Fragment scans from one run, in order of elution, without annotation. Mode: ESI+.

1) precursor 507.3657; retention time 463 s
94.0140 8
149.0958 7
167.0904 7
181.0809 7
209.1517 7
249.1518 7
251.1182 10
261.1030 10
313.2728 18
314.1910 7
431.3621 7
463.3725 7
487.3767 7
504.3745 12
505.3411 21
505.3522 8
505.3852 25
507.3618 100

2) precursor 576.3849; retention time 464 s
215.0641 1
233.0744 1
295.1587 1
317.1729 2
319.1543 1
319.1858 1
321.1694 2
333.1783 1
507.3623 2
508.3611 1
537.3572 1
568.2827 1
572.8723 1
573.3749 3
573.3939 4
574.3859 3
574.3995 4
576.3853 100

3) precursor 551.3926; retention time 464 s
153.0896 5
155.0692 5
193.0863 4
207.1395 4
209.0792 4
211.0947 10
273.0526 6
309.1802 4
330.1116 4
367.3414 5
415.2870 9
465.0691 4
485.3506 5
513.4910 4
548.3865 5
548.4741 5
549.3793 33
551.3903 100

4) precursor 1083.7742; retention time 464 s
176.9214 1
417.2234 1
477.3558 1
519.3520 1
521.3785 2
551.3890 7
552.3896 2
560.3817 2
591.4238 2
603.3869 2
913.5679 1
1079.6893 1
1079.7410 1
1079.8182 1
1080.7054 1
1081.6987 2
1081.7748 1
1083.7731 100

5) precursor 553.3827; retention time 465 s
169.0472 1
211.0942 1
317.1706 1
341.3070 1
528.2395 1
550.3857 1
551.3906 15
553.3826 100

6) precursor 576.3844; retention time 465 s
166.0893 1
170.0437 1
215.1614 1
232.1206 1
317.1754 2
319.1605 2
335.1814 2
416.2443 1
443.3022 1
487.3191 1
507.3611 1
535.7200 1
573.3751 6
573.4208 5
574.3729 3
574.4066 5
574.8700 1
576.3841 100

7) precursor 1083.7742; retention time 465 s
144.0880 1
333.1603 1
455.2513 1
465.3026 1
521.3765 1
551.3242 1
551.3885 2
552.3965 2
563.3654 1
589.4095 1
589.4713 1
603.3937 1
606.3654 1
613.3967 1
1080.7212 1
1081.1702 1
1081.7454 1
1083.7743 100

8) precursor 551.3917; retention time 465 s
154.1048 8
163.0739 10
267.1197 8
273.1662 9
311.2158 8
345.2197 7
423.1820 8
434.2533 8
499.8211 8
524.0386 8
549.3760 29
549.4211 21
551.3912 100

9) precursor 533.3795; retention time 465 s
154.9651 6
187.1774 7
245.2030 6
249.1107 8
250.8808 7
252.1391 6
277.1397 6
295.1584 6
297.2871 6
462.9568 7
465.3903 10
467.1422 6
517.3774 6
530.3394 6
531.3792 14
531.3890 28
531.4470 6
533.3765 100

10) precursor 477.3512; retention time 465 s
109.0992 47
125.0639 53
149.0907 47
153.0575 44
176.1577 46
179.0728 50
185.1317 50
203.0936 48
219.1133 72
249.1578 58
293.2143 58
307.2052 57
308.1818 47
330.7727 46
333.3672 50
434.3594 88
475.3246 80
475.3752 100

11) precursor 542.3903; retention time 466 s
171.1239 31
173.1553 100
174.1599 60
174.1940 40
217.0992 32
231.1945 63
289.1690 36
313.1935 32
317.1710 86
383.3276 35
443.3037 36
476.3376 37
487.3257 50
510.3453 38
539.4001 63
540.3483 56
540.3843 42
540.4193 55

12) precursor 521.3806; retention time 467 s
98.1024 11
111.0811 13
144.0772 12
209.1104 17
221.1170 12
226.0437 14
237.0786 14
243.1735 11
252.8907 12
263.1176 11
278.0316 12
393.1009 11
449.3405 12
477.0353 12
504.3652 11
518.3838 12
519.3646 43
521.3776 100

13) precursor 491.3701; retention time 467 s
101.0590 7
107.0833 8
134.9590 7
145.8475 7
161.0914 8
190.0500 7
235.1305 96
236.1327 9
249.1445 7
267.1617 7
282.8903 7
383.7969 7
404.3456 7
453.3708 8
475.4211 7
489.3579 23
489.4012 18
491.3671 100

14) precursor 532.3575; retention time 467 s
177.1167 1
190.1652 1
239.2144 1
277.1412 2
431.2989 1
463.3467 2
466.8491 1
469.7538 1
482.9559 1
490.3166 1
505.2319 1
529.3766 1
529.4073 2
530.3658 2
530.3788 1
530.4031 1
530.8523 2
532.3584 100

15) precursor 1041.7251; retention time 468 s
164.0782 4
207.1114 3
261.1055 3
317.1732 4
401.2605 5
435.3555 4
470.2736 4
533.2733 3
533.3835 4
544.3557 3
572.3773 3
573.3857 6
575.3879 4
580.2683 3
655.4537 4
1035.8894 3
1039.7146 4
1041.7252 100

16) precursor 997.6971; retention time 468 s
195.1859 2
234.1088 2
339.4062 2
353.2270 1
385.0406 1
417.1975 2
491.3737 2
527.7451 2
533.3586 3
533.3964 3
550.3870 2
575.4404 2
605.3799 2
715.4372 1
716.4669 1
993.6628 2
995.6587 3
997.6989 100

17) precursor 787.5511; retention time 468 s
351.2118 17
391.1910 9
393.2946 34
394.2956 27
413.2675 22
414.2606 10
449.3176 9
486.3001 9
503.2900 14
531.3057 10
617.4173 9
629.3973 9
633.4446 9
659.4354 9
757.5258 12
784.5913 9
785.5689 15
787.5493 100

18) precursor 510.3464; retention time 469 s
151.1108 2
197.1754 2
218.2032 2
225.1143 2
231.1044 2
259.1566 2
263.1703 2
381.3016 2
443.3010 2
444.3110 2
459.9337 2
467.3508 18
468.3506 4
469.3537 3
507.3638 7
508.3691 3
508.4050 3
510.3456 100

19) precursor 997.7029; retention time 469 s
165.0534 3
350.2003 4
384.3246 4
467.3508 10
468.3575 12
489.3452 5
489.3739 3
491.3747 4
532.3615 4
533.3790 11
534.3940 6
536.3947 4
549.4080 4
551.3765 7
552.3851 5
995.6704 6
995.7316 7
997.7021 100

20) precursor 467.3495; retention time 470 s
95.0873 9
113.0964 11
154.0484 12
156.0739 11
171.0023 9
189.7823 10
201.0193 11
209.0086 10
216.1109 9
232.1060 14
242.9955 12
299.2695 11
407.2956 10
419.2408 11
424.3380 11
427.3083 12
465.3503 15
467.3494 100

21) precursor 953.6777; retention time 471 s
233.1136 8
234.1181 3
307.1400 2
421.3314 4
423.2264 2
429.2990 4
477.3541 4
478.3606 3
484.3858 2
489.3558 5
490.3677 3
566.4084 2
573.3635 3
763.5428 2
910.6813 2
950.5773 2
951.6339 4
953.6774 100

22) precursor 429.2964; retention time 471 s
96.0906 11
107.0901 11
109.0955 10
118.9477 7
129.0315 11
147.1093 10
149.1010 11
153.9326 11
159.1163 15
165.0484 8
177.1573 11
191.1602 8
226.8708 10
243.1282 9
317.1029 9
323.2692 9
426.1175 8
429.2958 100

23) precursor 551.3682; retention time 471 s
125.0955 24
131.0861 27
147.0249 20
211.1037 25
265.1453 27
266.1370 23
293.1768 54
299.1612 23
350.2603 25
409.2849 22
431.2764 24
441.2861 22
478.3547 22
491.3236 23
531.3572 32
532.3787 28
543.2549 21
549.4039 100

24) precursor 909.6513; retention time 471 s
104.9913 1
233.1209 3
234.1132 1
377.2283 1
447.3319 1
449.3643 1
477.3576 2
489.3491 1
491.3884 1
529.3529 1
627.3803 1
905.6147 2
906.5510 1
906.5920 3
907.6013 2
907.6300 2
907.6470 2
909.6512 100

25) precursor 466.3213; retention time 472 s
94.0722 7
131.0862 6
149.1424 5
151.1159 7
194.1190 5
199.1520 8
207.1070 6
213.1457 6
311.0733 6
323.3231 6
361.2685 6
381.3333 6
399.2138 6
425.3301 7
427.3355 7
447.3306 5
463.3468 27
466.3230 100

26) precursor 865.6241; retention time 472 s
109.1059 1
164.0818 1
217.1239 1
263.1288 1
379.2122 1
467.3561 1
477.3464 3
478.3395 1
535.3331 1
643.4926 1
676.5277 1
679.4169 1
715.4603 1
861.5626 2
861.6168 1
862.5847 4
863.5843 2
865.6250 100

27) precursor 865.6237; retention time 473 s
151.0717 1
202.1648 1
243.2149 1
305.1844 1
321.1854 1
324.1419 1
389.2641 1
443.3141 1
584.3353 1
678.7577 1
707.5295 1
722.4682 1
808.1555 1
847.8809 1
859.4462 1
862.5878 1
863.5659 3
865.6238 100

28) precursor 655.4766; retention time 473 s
125.0976 5
173.1075 6
261.1227 6
263.1414 7
317.1704 8
328.1460 5
347.2015 6
369.2200 6
401.2317 9
402.2350 7
451.3428 6
488.2954 7
543.3889 7
587.4001 6
601.4625 16
652.4454 14
653.4567 7
655.4760 100

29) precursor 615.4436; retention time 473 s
160.9937 4
184.1784 3
261.1459 8
301.2370 4
333.1710 12
333.2146 3
335.2210 10
361.2028 5
431.1604 4
503.3412 4
557.4382 19
558.4489 7
559.4451 4
582.8974 7
599.4283 4
612.4542 15
613.4517 16
615.4462 100

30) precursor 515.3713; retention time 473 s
93.0718 6
122.1043 7
132.1080 6
174.0662 6
233.1151 22
234.1289 6
249.1555 6
261.1484 100
262.1536 19
265.0803 5
273.1867 6
275.1161 6
307.1014 6
314.9922 6
412.2549 6
443.3065 6
501.3668 6
513.4127 12

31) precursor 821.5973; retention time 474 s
153.1293 1
182.0446 1
232.1364 1
265.9779 1
365.1374 1
365.1647 1
385.1984 1
461.3209 1
578.4426 1
634.0983 1
641.5057 1
677.4321 1
760.1886 1
817.5506 1
818.5937 2
819.5516 2
819.5942 2
821.5981 100

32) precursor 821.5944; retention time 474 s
108.0863 1
172.1086 1
357.1697 1
391.2463 1
421.3223 1
433.3333 1
473.3596 1
526.3621 1
590.4487 1
720.0111 1
736.4313 1
780.5289 1
817.3246 1
817.5775 1
818.5485 1
819.1248 1
819.5521 1
821.5936 100

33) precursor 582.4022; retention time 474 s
107.0196 1
119.0882 1
135.1208 1
233.1120 1
319.2249 1
329.1386 1
448.2960 1
463.2986 1
500.6077 1
517.3921 1
552.3839 1
562.4306 1
575.4311 1
579.4217 3
580.3713 1
580.4199 4
580.7108 1
582.4023 100

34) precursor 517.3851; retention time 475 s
55.0236 3
145.0992 5
157.1010 3
179.1418 3
195.1249 3
233.1151 8
234.1211 6
261.1467 100
262.1489 30
263.1458 4
325.7034 3
394.3400 3
420.3759 3
430.3031 3
515.3402 4
515.3734 8
515.4230 4
517.3808 54

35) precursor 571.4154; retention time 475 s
148.0628 13
195.1027 15
197.1774 14
204.1005 13
273.1889 15
311.2350 16
315.1478 23
317.1698 39
429.2834 19
431.3362 14
486.3400 14
495.2962 13
502.3043 16
513.4144 18
514.4049 14
517.3698 14
569.4028 29
571.4133 100

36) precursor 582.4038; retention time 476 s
445.3155 1
579.4113 1
580.4202 1
582.4039 100

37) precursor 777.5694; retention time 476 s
111.1170 1
195.0974 1
307.1704 1
319.1578 1
337.1069 1
371.1569 1
459.0504 1
485.3037 1
518.2891 1
519.2884 1
563.4194 1
581.8993 1
635.9709 1
719.9749 1
774.5211 1
775.5453 3
775.6987 1
777.5695 100

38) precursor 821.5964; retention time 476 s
127.1519 3
260.9165 3
335.2179 3
346.2847 4
354.2375 4
394.2608 4
422.3219 4
479.3537 4
492.3055 4
537.3000 4
549.3604 3
786.0398 3
798.0035 4
817.5682 7
818.5626 9
819.5453 20
820.0815 4
821.5936 100

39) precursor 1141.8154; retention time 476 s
181.0875 1
226.9485 3
258.1774 1
259.1693 1
349.1547 1
363.1669 1
389.2592 1
415.2794 2
443.3113 1
519.4785 1
544.4404 1
577.3958 1
589.3885 1
617.4363 1
679.4453 2
1117.9100 1
1137.8176 1
1141.8153 100

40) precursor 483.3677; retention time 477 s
111.9107 4
146.0544 5
168.1020 4
196.8428 5
231.1008 5
233.1124 4
252.1076 5
257.1687 5
329.8729 4
386.3848 4
387.9382 4
415.2738 5
425.3407 6
460.5385 4
480.3715 6
481.3757 6
481.3837 12
483.3657 100

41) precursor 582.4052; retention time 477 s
579.4270 1
582.4060 100

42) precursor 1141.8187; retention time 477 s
209.0831 1
307.1991 1
310.9993 1
389.2994 1
515.3591 1
517.3858 1
543.2805 1
575.4526 1
619.4374 1
749.5677 1
769.4937 1
890.5204 1
1002.5406 1
1071.7001 1
1105.7393 1
1138.6108 1
1139.8038 2
1141.8186 100

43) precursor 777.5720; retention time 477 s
226.9456 4
303.1002 2
307.1643 4
335.1873 2
407.2034 2
413.9039 3
448.3147 3
507.3148 3
517.2641 4
519.2796 5
726.2653 3
773.0079 2
773.5175 3
773.5268 7
774.5299 7
774.5673 4
775.5215 16
777.5710 100

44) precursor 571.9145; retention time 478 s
115.1112 47
173.1539 42
231.1939 34
311.2221 21
315.1555 78
317.1709 100
318.1732 31
319.1860 35
353.1165 21
369.2605 49
387.2844 25
427.3050 25
430.2890 24
568.4230 83
568.8775 24
569.3994 49
569.4445 56
570.4108 48

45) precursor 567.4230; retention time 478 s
117.0640 8
158.9966 8
193.0949 8
217.1353 9
297.1452 8
307.1853 14
315.1533 10
327.2194 10
371.1847 8
387.3206 8
414.7296 8
427.2961 12
445.3345 10
479.3813 8
501.3486 14
564.3829 8
565.4089 23
567.4222 100

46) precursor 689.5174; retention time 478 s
97.0988 1
333.1638 1
347.1775 1
361.2314 1
433.2174 1
435.2284 1
519.3581 1
649.4671 1
686.1415 1
686.4170 1
686.4769 1
687.4962 2
689.5184 100

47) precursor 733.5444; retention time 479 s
331.2074 2
367.1818 2
405.3112 2
458.7979 2
463.2572 2
477.2938 2
479.2502 2
519.3634 2
533.3879 2
573.4059 2
595.9037 2
664.5108 2
728.0661 2
729.5099 4
730.5182 4
731.4958 3
731.5116 4
733.5427 100

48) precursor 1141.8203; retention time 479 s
143.1183 1
151.0860 1
219.0763 1
349.0957 1
372.2501 1
493.3938 1
515.9632 1
517.3853 1
529.3755 1
631.4248 2
663.4552 1
673.4540 1
726.4305 1
797.2363 1
1122.6239 1
1138.7563 1
1139.7990 5
1141.8157 100

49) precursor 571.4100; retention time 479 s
173.1525 34
214.1612 19
231.1941 21
311.2196 17
313.1347 17
313.2210 18
315.1541 52
317.1699 40
369.2693 22
371.2467 17
427.3063 18
445.3023 17
502.3537 21
507.3925 19
568.4231 29
568.4413 21
568.9163 17
569.4058 100

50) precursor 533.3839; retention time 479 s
133.0626 3
138.0657 3
151.1100 5
175.0696 4
181.1279 4
201.1658 6
249.1103 5
265.1415 3
308.2033 3
338.9166 3
400.4895 3
464.9536 3
469.3503 4
493.3666 3
517.3964 4
531.3675 12
531.4030 8
533.3810 100

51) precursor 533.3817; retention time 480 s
106.9437 3
177.0589 3
184.0970 3
193.1166 3
249.1090 5
250.1131 3
251.1141 3
263.0827 3
277.1356 5
279.1608 5
281.0911 3
314.8115 3
403.3195 3
430.4620 3
462.3412 3
530.8527 3
531.3815 8
533.3793 100

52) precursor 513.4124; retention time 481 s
109.0640 6
168.1098 6
201.2587 6
235.1312 5
261.1480 10
267.1461 6
276.1654 6
335.1852 8
344.2378 7
439.3154 6
442.2336 5
443.3204 6
454.0962 6
475.2877 6
487.5604 6
510.3791 6
511.3951 14
513.4115 100

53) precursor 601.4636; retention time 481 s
343.1812 1
345.2002 3
347.1800 1
347.2255 1
533.3766 1
599.4412 1
601.4634 100

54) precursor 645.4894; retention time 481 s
148.1353 1
315.1531 1
319.1919 1
354.0085 1
363.2194 1
373.2508 1
387.2796 1
391.2439 2
409.1500 1
417.2883 1
452.2663 1
561.3555 1
602.0141 1
638.5925 1
642.4602 2
643.4686 6
643.6334 1
645.4902 100

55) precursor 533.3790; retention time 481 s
167.1002 3
175.0716 3
223.1213 4
249.1017 3
267.8089 3
275.1356 4
277.1405 3
279.1568 3
382.2557 3
429.2798 4
449.2964 3
465.3422 4
486.4626 3
516.3458 3
530.3599 7
531.3674 7
531.3984 13
533.3768 100

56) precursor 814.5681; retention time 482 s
191.1811 5
313.2673 3
429.2913 4
486.2811 3
501.3490 3
516.2780 3
533.3703 4
543.4374 3
704.4459 3
773.1349 4
810.6265 3
811.5438 8
811.5830 13
811.6468 3
812.5077 4
812.5709 8
812.6373 3
814.5696 100

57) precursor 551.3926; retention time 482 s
61.9429 5
95.0520 7
95.0849 5
97.1044 5
145.9892 4
169.0482 7
224.1314 4
239.1235 12
279.0571 4
323.1352 5
335.2827 4
366.3676 4
369.2966 5
467.7131 5
505.3838 4
535.5901 5
549.4105 9
551.3897 100

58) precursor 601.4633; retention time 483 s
248.3042 1
285.2127 1
303.1818 1
345.2053 2
405.3136 1
411.3553 1
436.8253 1
514.3535 1
528.3938 1
533.3787 2
537.3439 1
563.3029 1
597.1302 1
597.4308 1
598.4327 2
599.4431 10
599.9422 1
601.4639 100

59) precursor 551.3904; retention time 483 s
149.0904 5
168.0652 10
239.1226 26
240.1266 8
263.1843 5
279.1501 4
295.1625 12
296.1732 5
298.3606 4
313.2733 11
313.3080 4
325.1579 4
385.2629 5
443.3190 4
548.4043 6
549.3309 5
549.4111 15
551.3896 100

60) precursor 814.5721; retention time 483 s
200.9620 2
320.1572 2
328.7354 2
365.1412 2
396.3126 2
486.3133 2
503.3740 2
533.3768 5
561.3036 2
601.4042 2
613.2979 2
810.4864 2
810.5775 5
810.6408 3
811.0259 3
811.5495 5
812.5563 3
814.5668 100

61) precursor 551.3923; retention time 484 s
106.9150 6
125.0919 6
161.1323 6
169.0652 19
225.1163 7
239.1260 31
240.1297 9
243.1494 6
273.1646 7
295.1476 15
434.1379 7
444.3189 9
489.2531 7
532.0083 7
548.4022 7
549.4092 11
549.5055 9
551.3892 100

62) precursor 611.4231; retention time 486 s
200.9540 1
225.1302 1
265.1443 1
267.1577 1
383.8668 1
411.3494 1
476.3674 1
495.3530 1
593.5556 1
608.1736 1
608.4373 2
608.6689 1
608.7545 3
609.0837 3
609.4246 5
609.7618 1
609.8895 1
611.4222 100

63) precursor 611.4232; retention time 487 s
317.1693 1
357.1965 1
359.2143 1
608.4451 1
608.7371 1
609.0856 2
609.4223 1
609.4671 1
609.7462 1
611.4234 100

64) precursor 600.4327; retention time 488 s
115.1118 33
173.1543 66
214.1527 50
231.1954 42
251.1799 32
289.2403 37
317.1784 68
343.2174 36
345.2039 55
347.1874 41
347.2767 38
365.1266 32
503.3451 38
597.2695 34
597.4337 56
598.4465 74
598.4555 57
600.4412 100

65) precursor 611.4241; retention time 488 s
608.7457 1
609.0875 1
609.4381 1
609.4500 1
609.7632 1
611.4248 100

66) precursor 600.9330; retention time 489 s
115.1121 71
173.1505 100
174.1580 44
214.1563 54
231.1953 57
233.1203 44
301.2155 49
317.1722 76
333.1701 53
343.2253 49
345.2027 51
369.2576 40
429.2783 49
487.3384 40
503.3680 54
597.4370 89
598.2697 40
598.4341 60

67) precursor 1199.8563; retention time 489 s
223.0999 3
226.9539 2
389.9774 1
409.1950 2
421.4738 2
443.4175 2
452.3560 1
553.2682 2
602.3714 2
647.4381 2
659.3906 1
667.5449 2
790.6010 2
927.5944 2
1108.4553 1
1197.7991 3
1197.8439 2
1199.8560 100

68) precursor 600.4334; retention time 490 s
115.1105 21
173.1550 76
174.1569 20
185.1353 38
219.0672 18
231.1915 36
243.1740 18
317.1721 54
343.2151 20
344.2310 19
345.2027 100
346.2075 22
347.2124 27
369.2631 31
371.2417 25
387.2664 20
597.4440 38
600.4304 23

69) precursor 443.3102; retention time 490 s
123.1412 17
151.1520 12
159.1166 14
191.0221 32
191.1816 8
199.1541 9
213.1710 16
231.1644 11
334.2903 13
368.3657 9
372.1576 13
386.7055 14
415.3039 11
418.2877 10
418.3690 8
441.2222 11
441.3020 25
443.3125 100

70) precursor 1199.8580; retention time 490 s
158.9637 2
214.1069 2
249.1548 2
263.0988 2
313.2188 2
365.1896 2
383.3421 2
433.3962 2
501.2718 2
573.4098 2
578.4269 2
614.4327 2
779.5104 2
814.6450 2
840.4548 2
1184.2908 2
1197.8384 5
1199.8612 100

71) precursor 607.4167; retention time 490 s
136.1145 23
139.0714 21
179.0617 20
183.0961 20
469.3203 33
471.3355 29
493.2909 26
495.2828 26
505.3310 20
563.3582 29
586.9181 19
604.4279 70
605.4319 91
607.4186 100

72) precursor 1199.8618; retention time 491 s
129.9916 3
225.0085 3
341.1244 3
346.3818 2
355.2422 2
430.9169 4
529.3522 2
589.3627 3
705.3150 3
870.5430 2
908.4498 2
939.1703 3
944.6996 2
953.0486 2
1024.7687 2
1181.7628 2
1197.8303 4
1199.8618 100

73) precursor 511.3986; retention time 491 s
139.0701 9
159.1195 8
233.1130 8
301.2612 8
317.9212 8
352.0150 10
363.8009 9
392.3145 8
434.0764 8
443.3107 21
444.3236 18
451.1865 8
465.2543 8
465.4216 8
472.3775 8
508.3364 8
509.3781 10
511.3956 100

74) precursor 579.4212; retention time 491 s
109.1037 14
233.1203 13
243.1653 12
246.1356 12
267.1174 15
293.1674 12
307.1537 13
310.1757 13
319.1903 26
320.1802 23
417.3051 12
443.3092 18
444.3211 18
451.3555 12
576.4303 29
577.4196 51
577.8593 16
579.4214 100

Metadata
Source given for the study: Homo sapiens
MS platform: maXis
Study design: Swab samples were collected from a laptop surface and analysed by LC-MS/MS to profile surface chemistry.
Preparation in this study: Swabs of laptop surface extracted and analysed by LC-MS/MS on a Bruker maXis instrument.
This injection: material: laptop surface swab; setting: laptop surface
Dataset: laptop v3
